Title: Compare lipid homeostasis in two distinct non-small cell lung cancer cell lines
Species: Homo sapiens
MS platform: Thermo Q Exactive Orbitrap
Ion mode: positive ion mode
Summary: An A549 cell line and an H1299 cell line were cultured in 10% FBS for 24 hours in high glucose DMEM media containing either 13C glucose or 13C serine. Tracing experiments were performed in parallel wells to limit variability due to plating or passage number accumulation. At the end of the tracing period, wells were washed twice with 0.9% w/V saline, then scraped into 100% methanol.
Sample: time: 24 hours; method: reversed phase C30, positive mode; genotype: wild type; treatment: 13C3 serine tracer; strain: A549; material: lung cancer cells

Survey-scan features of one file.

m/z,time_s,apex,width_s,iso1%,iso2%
732.546,1671,1.9e5,6,-,-
456.316,1671,1.9e5,6,-,-
963.741,1671,1.8e5,5,-,-
1041.927,1671,1.8e5,10,-,-
787.709,1671,1.8e5,9,-,-
735.671,1671,1.7e5,9,-,-
415.332,1671,1.6e5,12,-,-
424.212,1671,1.6e5,22,-,-
817.722,1671,1.6e5,8,-,-
420.347,1672,3.7e5,37,-,-
606.468,1672,2.9e5,40,52,-
646.633,1672,2.9e5,8,-,-
755.742,1672,1.9e5,6,-,-
723.709,1672,1.7e5,8,-,-
719.675,1672,1.5e5,9,-,-
724.730,1674,2.0e5,10,-,-
389.382,1674,1.4e5,34,-,-
565.538,1675,2.1e5,13,-,-
773.731,1675,1.6e5,19,-,-
962.736,1677,2.9e5,32,-,-
697.588,1677,2.9e5,31,-,-
846.747,1677,2.3e5,5,-,-
1246.163,1678,2.3e5,15,-,-
439.211,1678,2.0e5,15,-,-
408.310,1678,1.9e5,24,-,-
770.715,1678,2.0e5,18,-,-
786.744,1678,2.0e5,11,-,-
479.392,1679,1.7e5,14,-,-
802.703,1680,2.9e5,13,-,-
421.299,1680,2.4e5,37,-,-
1057.967,1680,2.4e5,12,-,-
921.700,1680,2.4e5,26,63,-
235.067,1680,2.1e5,26,-,-
577.448,1681,4.1e5,9,-,-
781.692,1681,2.9e5,54,-,-
1040.971,1681,2.0e5,8,-,-
555.251,1681,1.8e5,26,-,-
399.347,1681,1.8e5,14,-,-
613.566,1681,1.7e5,5,-,-
1018.970,1682,3.7e5,11,89,-
812.706,1682,2.1e5,15,-,-
718.645,1682,1.9e5,42,-,-
404.264,1682,1.5e5,6,-,-
1044.955,1683,3.0e5,8,-,-
724.729,1683,2.8e5,14,-,-
695.694,1683,2.1e5,11,-,-
877.684,1683,1.6e5,8,-,-
966.916,1684,4.3e5,9,-,-
815.735,1684,2.5e5,18,-,-
712.641,1684,2.4e5,40,-,-
232.096,1684,2.3e5,22,-,-
674.506,1684,2.1e5,25,-,-
705.661,1684,1.9e5,9,-,-
326.262,1684,1.8e5,9,-,-
457.241,1684,1.6e5,14,-,-
251.185,1684,1.6e5,26,-,-
659.627,1684,3.2e5,38,-,-
519.405,1684,3.2e5,9,-,-
643.578,1684,1.6e5,14,-,-
655.577,1684,1.4e5,10,-,-
481.443,1685,2.9e5,20,-,-
996.912,1685,2.7e5,9,-,-
466.380,1685,2.1e5,34,-,-
694.496,1685,2.0e5,18,-,-
388.219,1685,1.9e5,15,-,-
736.542,1685,1.8e5,15,-,-
674.591,1686,2.2e5,3,-,-
786.708,1686,1.9e5,5,-,-
677.692,1686,1.8e5,38,-,-
556.405,1686,1.6e5,9,-,-
777.720,1687,2.4e5,22,-,-
776.685,1687,2.1e5,27,-,-
349.237,1687,1.7e5,17,-,-
772.728,1688,3.7e5,30,-,-
781.693,1688,2.0e5,11,-,-
452.243,1688,2.0e5,17,-,-
473.159,1688,1.9e5,12,-,-
223.064,1688,1.7e5,24,-,-
722.526,1689,2.1e5,13,-,-
542.338,1689,1.9e5,19,-,-
757.697,1689,1.8e5,20,-,-
734.696,1689,1.7e5,10,-,-
715.633,1690,2.8e5,32,-,-
433.278,1690,1.6e5,13,-,-
444.280,1690,1.4e5,17,-,-
772.693,1690,1.8e5,20,-,-
399.347,1690,1.8e5,8,-,-
498.285,1690,1.7e5,11,-,-
430.389,1690,1.6e5,24,-,-
443.183,1690,1.6e5,13,-,-
269.138,1690,1.5e5,27,-,-
673.529,1692,2.5e5,61,-,-
525.470,1692,2.0e5,8,-,-
356.279,1692,1.4e5,15,-,-
816.718,1693,3.2e5,6,45,-
1026.954,1693,2.6e5,62,-,-
433.343,1693,2.3e5,31,-,-
269.211,1693,1.9e5,15,-,-
363.227,1693,1.5e5,20,-,-
1269.140,1693,1.4e5,8,-,-
